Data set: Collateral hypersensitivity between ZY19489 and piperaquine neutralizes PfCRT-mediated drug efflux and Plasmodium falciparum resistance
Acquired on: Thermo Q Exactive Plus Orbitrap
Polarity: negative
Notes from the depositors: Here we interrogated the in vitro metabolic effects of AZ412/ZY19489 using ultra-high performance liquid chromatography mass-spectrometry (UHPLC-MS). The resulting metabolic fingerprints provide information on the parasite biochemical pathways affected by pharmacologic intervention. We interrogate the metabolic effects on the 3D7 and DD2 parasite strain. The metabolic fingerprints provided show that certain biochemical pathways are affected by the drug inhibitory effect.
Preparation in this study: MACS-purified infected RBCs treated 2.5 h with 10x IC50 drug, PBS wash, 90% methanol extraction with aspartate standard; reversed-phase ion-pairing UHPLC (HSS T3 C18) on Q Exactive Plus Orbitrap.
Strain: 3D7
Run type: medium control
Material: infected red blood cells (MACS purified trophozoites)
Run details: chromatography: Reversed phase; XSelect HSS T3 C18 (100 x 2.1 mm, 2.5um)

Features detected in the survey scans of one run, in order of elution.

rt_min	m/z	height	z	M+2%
14.22	598.012	6.4e5	1	13
14.22	292.896	6.0e5	-	-
14.22	176.917	4.8e5	-	-
14.22	520.015	4.5e5	1	16
14.22	468.860	2.3e5	-	-
14.22	541.949	1.1e5	-	-
14.22	154.983	1.0e5	-	-
14.22	769.069	9.8e4	-	-
14.22	198.919	9.4e4	-	-
14.22	198.928	6.9e4	-	-
14.23	546.856	4.3e5	-	-
14.23	139.971	3.9e5	-	-
14.23	440.133	1.2e5	1	-
14.23	825.132	1.1e5	1	-
14.23	773.977	9.7e4	1	-
14.23	122.957	9.7e4	-	-
14.23	538.101	9.6e4	-	-
14.23	463.952	8.4e4	-	-
14.23	847.066	7.2e4	-	-
14.23	294.891	7.0e4	-	-
14.23	490.842	6.6e4	-	-
14.25	184.974	4.7e5	-	-
14.25	676.009	2.5e5	1	-
14.25	183.978	2.4e5	-	-
14.25	131.994	6.1e4	-	-
14.27	115.040	6.8e5	1	-
14.28	568.839	8.6e4	-	-
14.28	280.910	7.7e4	-	-
14.28	199.061	7.2e4	-	-
14.28	198.990	7.1e4	-	-
14.29	196.885	1.9e5	-	-
14.30	294.906	3.0e5	-	-
14.30	112.041	9.0e4	-	-
14.31	202.109	6.1e4	-	-
14.32	470.871	1.6e5	-	-
14.32	130.944	1.5e5	-	-
14.32	287.950	9.7e4	-	-
14.32	205.072	8.3e4	-	-
14.33	189.982	4.0e5	1	-
14.33	702.851	1.8e5	-	-
14.33	145.992	1.8e5	-	-
14.34	154.966	2.6e5	-	-
14.34	351.925	1.4e5	-	-
14.34	579.798	7.6e4	-	-
14.34	646.836	5.8e4	-	-
14.35	235.073	1.2e5	-	-
14.36	203.057	1.9e5	-	-
14.36	170.943	1.8e5	-	-
14.37	248.998	1.3e5	-	-
14.37	165.020	1.2e5	-	-
14.37	174.940	9.3e4	-	-
14.38	256.960	1.7e5	-	-
14.38	352.926	1.4e5	-	-
14.38	160.936	1.1e5	-	-
14.38	153.016	7.2e4	-	-
14.38	174.981	6.9e4	-	-
14.39	279.107	1.2e5	-	-
14.40	358.907	2.8e5	-	-
14.40	211.970	1.2e5	-	-
14.40	534.872	1.1e5	-	-
14.40	388.869	7.7e4	-	-
14.40	357.911	6.8e4	-	-
14.40	190.036	6.5e4	-	-
14.41	196.939	6.4e5	-	-
14.41	372.904	4.8e5	-	-
14.41	200.987	2.9e5	1	-
14.41	162.056	2.7e5	1	-
14.41	548.868	2.1e5	-	-
14.41	190.051	1.8e5	-	-
14.41	158.119	1.6e5	-	-
14.41	153.056	8.2e4	-	-
14.42	174.961	1.5e5	-	-
14.42	174.981	6.3e4	-	-
14.43	158.010	1.9e5	-	-
14.43	112.004	8.0e4	-	-
14.43	156.067	8.0e4	-	-
14.44	183.989	8.4e4	-	-
14.45	189.077	2.0e5	1	-
14.45	188.036	1.6e5	-	-
14.45	185.082	1.4e5	1	-
14.45	260.151	1.3e5	-	-
14.45	199.098	6.7e4	-	-
14.48	171.067	4.0e5	1	-
14.48	200.130	1.4e5	1	-
14.49	211.098	1.9e5	1	-
14.50	246.135	6.9e4	-	-
14.51	161.082	3.0e5	1	-
14.51	154.948	7.7e4	-	-
14.53	186.041	7.3e4	-	-
14.53	281.123	6.7e4	-	-
14.56	191.980	1.3e5	-	-
14.56	261.096	7.5e4	-	-
14.57	391.311	9.3e4	-	-
14.57	259.098	8.3e4	-	-
14.58	196.976	1.5e5	-	-
14.58	251.112	9.7e4	-	-
14.59	189.094	2.1e5	1	-
14.60	219.143	8.0e4	-	-
14.61	174.953	1.2e5	-	-
14.63	188.036	7.0e4	-	-
14.64	144.046	3.1e5	-	-
14.64	415.355	2.2e5	1	-
14.64	199.062	1.4e5	-	-
14.64	219.144	8.3e4	-	-
14.64	216.067	8.3e4	-	-
14.65	356.035	3.3e5	1	18
14.65	288.902	2.0e5	-	-
14.65	114.933	1.7e5	-	-
14.65	364.163	1.1e5	-	-
14.65	226.882	7.5e4	-	-
14.66	286.239	5.6e5	1	-
14.66	296.137	1.2e5	-	-
14.66	169.049	9.0e4	-	-
14.66	174.961	8.1e4	-	-
14.66	184.992	6.4e4	-	-
14.68	215.177	7.2e4	-	-
14.69	191.093	2.3e5	-	-
14.69	309.056	2.2e5	1	-
14.69	136.041	7.2e4	-	-
14.71	157.051	1.4e5	-	-
14.72	158.082	3.1e5	1	-
14.73	341.245	6.0e4	-	-
14.74	272.115	2.3e5	1	-
14.74	228.125	1.8e5	1	-
14.75	211.098	2.8e5	1	-
14.77	355.261	2.4e5	1	-
14.78	205.072	1.1e5	-	-
14.79	182.989	2.7e5	-	-
14.81	172.992	2.0e5	-	-
14.81	174.961	7.7e4	-	-
14.85	198.078	6.1e5	1	-
14.85	159.057	9.6e4	-	-
14.86	217.003	3.7e5	-	-
14.86	203.035	7.8e4	-	-
14.90	232.156	5.4e5	1	-
14.91	268.133	1.3e5	-	-
14.93	217.072	4.8e5	1	-
14.93	217.035	1.9e5	-	-
14.93	270.135	9.7e4	-	-
14.93	179.015	6.2e4	-	-
14.94	208.135	3.9e5	1	-
14.94	174.953	8.8e4	-	-
14.96	239.034	6.8e4	-	-
14.97	219.993	9.3e4	1	-
14.97	187.062	8.4e4	-	-
14.97	226.000	8.0e4	-	-
14.98	300.182	6.0e4	-	-
14.99	263.035	2.0e5	-	-
14.99	260.046	6.3e4	-	-
15.00	218.032	3.6e5	-	-
15.00	262.039	3.0e5	-	-
15.00	219.028	2.8e5	1	-
15.00	261.042	1.8e5	-	-
15.00	244.156	1.2e5	-	-
15.00	194.031	1.2e5	-	-
15.00	220.027	1.0e5	-	-
15.00	280.133	9.0e4	-	-
15.00	184.098	7.8e4	-	-
15.01	121.030	5.4e5	-	-
15.04	164.036	3.5e5	-	-
15.04	169.087	2.8e5	1	-
15.04	221.024	9.1e4	-	-
15.04	304.177	8.8e4	-	-
15.04	165.039	8.7e4	-	-
15.04	306.046	7.9e4	-	-
15.04	142.021	6.1e4	-	-
15.05	195.027	1.1e5	-	-
15.05	127.077	9.8e4	-	-
15.05	238.038	8.4e4	-	-
15.05	183.103	7.9e4	-	-
15.05	151.023	7.4e4	-	-
15.05	222.023	6.5e4	-	-
15.05	131.014	6.4e4	-	-
15.06	284.115	1.1e5	-	-
15.10	289.166	1.9e5	-	-
15.11	192.067	9.6e4	-	-
15.11	159.123	7.4e4	-	-
15.12	286.239	5.3e5	1	-
15.12	159.089	1.0e5	-	-
15.12	284.224	7.3e4	-	-
15.12	262.116	7.2e4	-	-
15.12	159.081	6.6e4	-	-
15.13	263.112	1.4e5	-	-
15.13	146.061	1.4e5	-	-
15.13	239.091	9.5e4	-	-
15.13	315.128	7.9e4	-	-
15.14	158.091	5.9e5	1	-
15.14	144.046	9.6e4	-	-
15.14	139.077	6.7e4	-	-
15.14	255.091	6.7e4	-	-
15.15	272.117	6.3e5	1	11
15.15	327.199	6.2e5	1	-
15.15	247.117	5.6e5	1	26
15.15	202.114	4.4e5	1	37
15.15	264.131	4.1e5	1	19
15.15	241.106	3.9e5	1	6
15.15	246.121	2.8e5	1	25
15.15	316.124	2.1e5	-	-
15.15	317.121	2.0e5	-	-
15.15	357.050	1.5e5	-	-
